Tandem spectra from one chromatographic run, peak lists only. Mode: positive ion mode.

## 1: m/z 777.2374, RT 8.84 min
371.095  100
281.038  72
355.059  51
266.983  48
357.059  40
300.051  34
341.009  32
356.055  31
184.872  27
373.094  26
299.052  25
283.035  23
503.106  22
430.080  21
445.108  19
361.016  19
446.122  18
113.110  18

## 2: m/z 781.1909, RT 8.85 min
781.190  100
371.092  3
373.094  2
446.115  2
266.985  2
299.057  2
357.066  2
355.063  2
207.014  2
372.091  2
343.003  2
374.090  2
282.042  1
267.107  1
223.048  1
429.080  1
225.042  1
365.086  1

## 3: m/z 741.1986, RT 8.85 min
281.039  100
503.103  63
299.052  63
149.022  46
359.025  44
429.089  42
147.041  35
504.105  31
282.038  28
266.990  25
300.050  24
356.066  22
430.086  21
344.965  21
239.083  19
207.016  19
301.051  19
221.071  15

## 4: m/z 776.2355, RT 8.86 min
371.092  100
355.069  83
281.039  83
372.096  72
299.048  67
266.987  64
446.117  63
284.996  53
445.118  50
223.046  49
298.069  31
429.088  31
197.070  23
359.020  22
505.088  22
207.017  19
225.034  19
400.972  19

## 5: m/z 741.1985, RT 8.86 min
299.052  100
503.100  77
281.039  53
429.080  41
359.020  34
504.101  30
239.077  28
221.066  27
282.039  27
505.099  26
355.057  25
149.024  23
341.017  21
430.078  20
326.956  19
415.032  19
300.050  18
431.077  18

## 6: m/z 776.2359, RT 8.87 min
371.093  100
445.117  99
355.060  92
297.074  75
341.008  58
373.088  52
207.017  51
281.045  51
372.092  50
299.052  48
223.053  45
357.050  44
266.987  40
359.019  39
429.077  38
265.009  37
147.040  36
503.095  35

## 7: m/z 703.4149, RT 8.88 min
703.409  100
671.392  45
307.109  13
701.526  12
305.122  11
686.741  11
237.133  11
498.279  10
628.325  10
473.236  9
397.764  9
309.102  9
316.843  8
497.274  8
637.323  8
672.382  8
437.200  8
505.681  8

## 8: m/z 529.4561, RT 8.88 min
529.457  100
191.882  18
527.442  15
190.885  15
527.269  13
184.870  13
447.022  11
223.074  10
193.026  10
80.915  10
183.046  10
471.268  10
363.348  10
189.036  9
120.989  9
296.985  9
487.000  9
181.024  9

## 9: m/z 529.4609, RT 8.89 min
529.459  100
80.917  18
527.242  17
527.432  16
184.869  15
486.974  15
363.171  14
127.036  13
283.247  13
190.883  12
362.085  12
372.763  11
186.111  11
394.173  11
324.185  10
344.867  10
397.195  10
527.537  10

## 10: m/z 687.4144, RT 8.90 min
687.415  100
685.432  15
685.343  7
179.053  6
503.069  5
245.060  5
344.988  5
107.054  4
277.092  4
181.027  4
237.100  4
193.033  4
345.153  4
520.893  4
685.555  4
244.838  4
255.102  4
510.044  4

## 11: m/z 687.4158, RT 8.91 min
687.418  100
685.438  16
209.063  8
237.094  5
214.149  5
644.866  5
520.958  5
685.376  4
264.131  4
402.712  4
255.118  4
397.215  4
407.197  4
559.249  4
179.092  4
190.882  4
205.067  4
249.097  4

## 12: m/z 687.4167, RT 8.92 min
687.419  100
685.436  29
685.533  14
181.065  9
313.167  8
344.762  7
558.954  6
387.177  6
214.983  6
243.160  6
369.188  6
400.725  6
355.168  6
368.172  6
475.411  5
308.845  5
546.985  5
559.391  5

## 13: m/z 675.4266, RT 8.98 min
675.418  100
80.916  23
672.401  19
673.515  18
673.381  17
631.998  17
325.125  15
358.233  15
155.053  15
638.994  14
658.552  14
196.963  13
209.128  13
444.167  13
511.229  13
555.798  13
570.797  13
295.138  12

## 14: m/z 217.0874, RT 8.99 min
217.086  100
90.946  14
136.061  11
80.917  10
138.102  5
198.128  3

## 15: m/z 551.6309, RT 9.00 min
551.628  100
298.333  35
549.370  12
183.043  11
517.270  8
387.011  6
235.079  6
451.423  6
213.117  5
257.125  5
382.964  5
481.269  5
361.196  5
109.077  5
82.915  5
137.037  5
265.094  5
294.923  5

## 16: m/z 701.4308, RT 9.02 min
701.431  100
699.552  15
699.356  15
355.059  10
206.875  9
207.012  9
82.915  9
367.158  9
371.096  9
487.688  9
385.178  8
163.050  8
198.841  8
622.167  7
141.151  7
401.197  7
124.063  7
298.961  7

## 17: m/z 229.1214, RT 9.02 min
148.065  100
229.124  80
95.055  40
193.106  32
212.108  27
149.069  27
126.948  24
159.920  20
107.057  20
155.956  18
171.078  18
80.918  17
187.920  17
149.050  17
167.044  14
172.008  12
150.069  11

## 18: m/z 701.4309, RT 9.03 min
701.431  100
699.349  7
209.058  7
267.101  7
80.916  6
195.079  5
345.193  5
282.815  4
162.886  4
349.195  4
147.044  4
296.142  4
412.930  4
699.549  4
340.040  4
360.752  3
467.239  3
698.541  3

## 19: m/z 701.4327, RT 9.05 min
701.431  100
80.917  5
393.187  4
90.952  4
197.062  4
698.477  4
622.856  3
384.741  3
175.016  3
179.087  3
399.171  3
203.050  3
333.190  3
339.130  3
148.999  2
184.869  2
371.084  2
427.096  2

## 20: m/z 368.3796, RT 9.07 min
368.383  100
237.097  30
366.365  19
80.916  18
193.068  17
184.869  15
181.069  14
249.099  12
148.059  11
351.226  11
239.097  10
299.273  9
333.158  9
307.174  9
349.329  8
297.060  8
235.107  8
295.137  8

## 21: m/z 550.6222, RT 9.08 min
550.625  100
298.333  11
193.063  4
267.115  3
548.482  2
327.187  2
385.167  2
378.173  2
416.851  2
548.276  2
225.050  1
323.205  1
327.158  1
469.058  1
129.032  1
210.067  1
503.292  1
532.479  1

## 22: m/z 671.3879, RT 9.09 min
671.382  100
669.363  10
123.020  6
355.123  6
329.144  5
668.348  5
598.564  5
369.177  5
497.240  4
535.064  4
669.660  4
277.091  4
203.038  4
267.111  4
500.953  4
487.400  3
669.284  3
141.027  3

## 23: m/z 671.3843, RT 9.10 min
671.384  100
293.124  8
669.335  8
123.016  7
669.572  7
337.216  6
295.152  5
551.193  5
527.125  5
379.162  5
459.713  5
237.052  5
653.060  5
219.117  5
339.123  5
137.035  5
335.058  4
372.146  4

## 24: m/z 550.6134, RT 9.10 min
298.338  100
299.340  30
412.805  28
548.605  27
381.191  26
296.318  22
237.133  20
149.039  18
221.059  18
164.993  17
296.131  17
170.974  17
350.956  17
228.014  16
323.175  16
153.030  16
193.071  16
345.182  16

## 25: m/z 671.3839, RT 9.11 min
671.382  100
369.187  12
669.302  10
158.983  8
367.147  8
209.057  8
668.389  7
285.795  7
259.045  7
321.133  7
128.930  6
505.991  6
529.259  6
450.856  6
124.062  6
140.062  6
660.475  6
295.153  5

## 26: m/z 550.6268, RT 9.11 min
550.626  100
298.337  9
195.087  5
299.341  4
531.436  3
287.108  2
508.887  2
252.079  2
184.873  2
263.108  2
183.051  2
257.065  2
411.217  2
219.083  2
169.019  2
189.115  2
547.443  2
508.375  2

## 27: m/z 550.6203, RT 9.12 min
550.627  100
298.342  5
237.096  3
379.180  3
548.598  3
181.063  2
277.175  2
296.319  2
327.129  2
335.200  2
547.359  2
187.096  2
266.107  2
223.862  2
319.050  2
427.243  2
381.180  2
140.051  2

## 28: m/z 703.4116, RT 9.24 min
703.411  100
671.390  67
672.382  58
329.143  19
701.321  18
525.261  16
483.242  15
673.386  15
327.069  13
235.940  13
324.968  13
495.257  13
574.394  12
251.119  12
222.113  12
267.107  12
496.277  11
249.829  11

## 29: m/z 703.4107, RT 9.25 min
703.408  100
671.384  58
672.387  36
685.393  14
483.214  12
701.560  10
184.866  9
359.158  7
161.000  7
701.377  7
663.456  7
701.437  7
664.484  6
129.063  6
473.389  6
217.059  6
237.215  5
395.196  5

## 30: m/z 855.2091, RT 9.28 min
855.213  100
355.064  9
372.095  8
371.090  7
447.115  5
373.082  4
341.005  4
226.027  4
430.087  4
325.972  4
345.229  4
504.103  4
223.047  3
146.053  3
374.089  3
207.013  3
356.061  3
283.036  3

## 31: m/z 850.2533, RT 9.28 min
371.092  100
355.062  86
445.119  58
341.017  52
223.049  51
299.053  42
281.043  39
167.033  36
282.041  35
359.013  31
360.016  31
356.072  30
372.091  30
283.016  29
221.067  29
311.140  28
266.965  27
266.991  26

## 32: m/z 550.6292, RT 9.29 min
550.627  100
298.338  8
296.322  3
184.869  3
299.338  2
141.069  2
197.064  2
305.973  2
169.066  2
276.866  1
293.168  1
502.415  1
132.964  1
491.372  1
181.063  1
281.122  1
472.203  1
239.113  1

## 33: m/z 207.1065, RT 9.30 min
207.105  100
165.094  71
148.066  49
80.917  27
167.085  16
124.060  15
166.094  10
83.997  9
83.028  8
90.947  8
166.076  8
189.091  8
150.043  6
164.045  5

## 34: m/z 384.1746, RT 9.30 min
197.065  100
325.150  92
137.036  76
181.059  69
173.036  66
238.097  60
311.136  54
253.089  53
347.186  50
145.000  47
123.019  43
80.919  41
369.178  38
382.027  38
119.063  37
139.049  37
118.943  36
323.145  36

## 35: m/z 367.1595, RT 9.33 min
367.161  100
365.151  64
365.126  58
181.060  55
365.188  32
96.895  22
121.036  22
309.130  22
124.993  22
237.092  22
209.066  21
97.072  21
251.121  21
293.127  21
295.174  21
305.120  21
329.291  21
123.013  20

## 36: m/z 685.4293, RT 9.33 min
683.335  100
307.151  39
683.418  39
221.073  39
211.078  38
683.713  38
379.061  36
419.107  34
413.238  31
548.855  31
567.231  31
683.651  31
140.051  30
353.146  29
355.163  29
498.083  29
546.860  29
682.576  29

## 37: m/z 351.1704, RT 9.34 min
351.167  100
349.179  51
181.063  35
349.224  19
277.140  15
305.209  13
281.130  12
221.105  11
287.053  11
127.126  11
82.916  10
193.074  10
93.047  10
97.037  10
123.026  9
188.978  9
290.095  9
79.994  9

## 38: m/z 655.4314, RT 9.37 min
655.429  100
445.264  96
460.285  29
653.346  27
329.143  23
443.288  20
209.063  19
653.385  18
197.063  18
196.844  17
653.762  17
251.106  15
399.270  15
450.811  14
461.297  14
311.056  14
455.882  13
158.947  13

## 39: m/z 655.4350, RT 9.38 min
655.437  100
445.261  52
460.290  34
446.272  28
653.348  15
444.791  13
136.987  11
461.294  10
176.996  10
314.387  10
209.062  9
239.145  9
397.180  8
616.976  8
159.049  8
451.925  8
322.942  8
186.982  8

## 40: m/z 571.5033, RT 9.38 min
571.509  100
569.293  24
281.085  20
209.063  18
82.920  17
311.133  15
218.898  14
279.190  14
251.111  13
569.331  13
381.180  13
458.306  12
205.025  12
256.107  12
206.084  11
401.189  11
255.102  11
554.156  11

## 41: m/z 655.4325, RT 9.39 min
655.433  100
460.291  34
445.266  33
446.279  11
461.291  9
417.231  7
653.326  6
237.092  6
209.070  5
489.221  5
181.025  5
341.143  5
309.121  4
607.327  4
224.089  4
289.102  4
256.936  4
289.206  3

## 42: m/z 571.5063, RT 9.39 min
571.501  100
123.016  18
412.873  17
569.256  15
132.962  15
465.268  12
443.143  11
190.888  11
197.061  11
381.195  11
183.025  10
335.131  10
569.301  10
404.972  10
568.357  10
287.114  9
102.036  9
313.235  9

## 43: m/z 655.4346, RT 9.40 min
655.432  100
445.266  45
460.290  39
446.268  12
461.296  8
417.233  6
255.122  5
653.289  4
462.296  3
267.104  3
223.021  3
233.099  3
447.266  3
343.215  3
611.520  3
351.211  3
639.361  3
312.113  3

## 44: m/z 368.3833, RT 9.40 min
368.381  100
193.067  14
80.917  12
237.093  11
124.026  10
295.142  10
366.361  9
137.036  8
165.032  8
179.045  8
251.114  8
151.085  6
355.066  6
255.107  6
302.177  6
249.127  6
309.153  6
103.068  6

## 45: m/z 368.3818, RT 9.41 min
368.382  100
237.094  20
311.180  11
307.170  7
123.014  7
366.368  7
294.132  6
311.138  5
366.307  5
123.052  5
183.073  5
197.061  5
235.078  5
309.121  5
198.060  5
80.999  5
126.953  5
309.195  5

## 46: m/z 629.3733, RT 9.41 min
629.372  100
123.020  20
345.154  19
165.029  16
311.109  15
179.086  15
428.301  14
184.966  13
264.165  13
429.107  13
324.971  13
267.110  12
371.097  12
627.050  12
400.174  12
541.290  12
123.090  12
217.064  12

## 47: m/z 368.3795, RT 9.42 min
368.379  100
137.033  14
307.186  12
123.017  12
366.369  11
82.915  10
311.130  8
234.034  8
209.087  7
125.999  7
124.064  7
179.045  6
80.915  6
83.055  6
181.071  6
366.141  6
198.849  6
233.139  6

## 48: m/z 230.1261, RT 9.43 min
230.126  100
148.066  16
211.107  12
182.949  9
97.037  8
190.085  7
173.057  7
113.032  6
80.998  5
86.063  5
116.949  5
184.875  5
149.047  5
162.970  4
206.986  3
216.998  3

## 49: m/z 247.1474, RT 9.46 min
124.062  100
247.151  10
125.064  10
148.065  4
206.121  4
80.918  4

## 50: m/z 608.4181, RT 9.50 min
608.420  100
181.066  10
123.017  10
219.014  9
606.422  9
606.702  8
257.999  8
292.965  7
305.126  7
605.385  7
124.020  6
319.168  6
153.067  6
433.193  6
321.129  6
177.070  6
354.179  6
359.153  6

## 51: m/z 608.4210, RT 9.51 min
608.422  100
606.685  10
291.108  7
522.289  6
167.051  6
259.886  5
309.151  5
277.876  5
164.066  5
381.297  5
323.133  5
351.169  5
489.223  5
176.995  5
210.093  5
293.119  5
338.169  5
606.415  5

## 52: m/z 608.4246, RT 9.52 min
608.419  100
163.054  10
348.880  8
291.144  8
256.812  8
605.447  8
246.903  7
421.246  7
191.010  7
606.524  7
606.371  6
311.135  6
492.231  6
605.390  6
606.701  6
215.082  6
325.280  6
369.190  6

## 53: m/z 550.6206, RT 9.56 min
550.627  100
298.335  10
248.976  2
191.058  1
380.879  1
490.351  1
282.959  1
323.158  1
547.284  1
140.039  1
83.054  1
284.984  1
323.105  1
209.065  1
266.124  1
296.153  1
486.192  1
265.073  1

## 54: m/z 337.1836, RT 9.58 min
321.305  100
97.073  79
303.295  53
240.217  48
83.056  42
322.304  40
335.103  35
135.094  34
121.076  34
335.213  33
100.049  26
85.074  25
123.093  25
212.185  23
81.040  23
111.089  22
114.062  22
95.058  21

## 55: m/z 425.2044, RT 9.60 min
425.208  100
423.227  76
423.203  45
255.105  31
223.075  29
423.158  28
209.060  23
237.093  23
123.017  22
90.949  22
82.915  21
305.180  18
81.002  15
352.178  15
80.917  15
271.097  14
183.054  14
186.965  14

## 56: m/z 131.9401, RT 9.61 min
121.941  100
131.937  52
86.066  16
103.928  7
130.135  4
99.029  4

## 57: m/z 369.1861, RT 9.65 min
367.164  100
123.015  92
237.093  35
80.916  34
293.124  29
181.065  28
219.012  23
311.101  23
137.035  22
268.121  22
200.840  21
303.991  21
125.070  20
95.018  20
209.086  19
265.114  18
166.004  18
124.022  17

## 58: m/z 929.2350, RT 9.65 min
929.231  100
371.100  21
357.057  19
519.136  15
266.988  14
470.239  13
361.146  13
342.005  13
355.061  12
925.280  12
372.091  12
926.308  11
123.095  11
470.894  11
441.250  11
477.250  10
481.197  10
177.986  10

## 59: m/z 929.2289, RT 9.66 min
929.234  100
299.047  9
371.095  9
372.097  9
355.058  8
445.114  8
373.084  6
237.090  6
357.070  5
197.060  5
275.076  5
447.114  5
451.206  5
797.481  5
529.073  4
269.132  4
176.994  4
779.648  4

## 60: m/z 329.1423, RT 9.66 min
137.034  100
327.169  82
327.130  74
184.870  54
239.114  40
246.060  40
259.079  40
124.996  34
203.014  34
109.071  33
255.106  31
189.092  30
270.147  30
197.065  29
216.904  29
253.135  29
180.056  29
199.038  29

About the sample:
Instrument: maXis
Run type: blank
Dataset: 20200205 FecalKit LCMS Evaluation
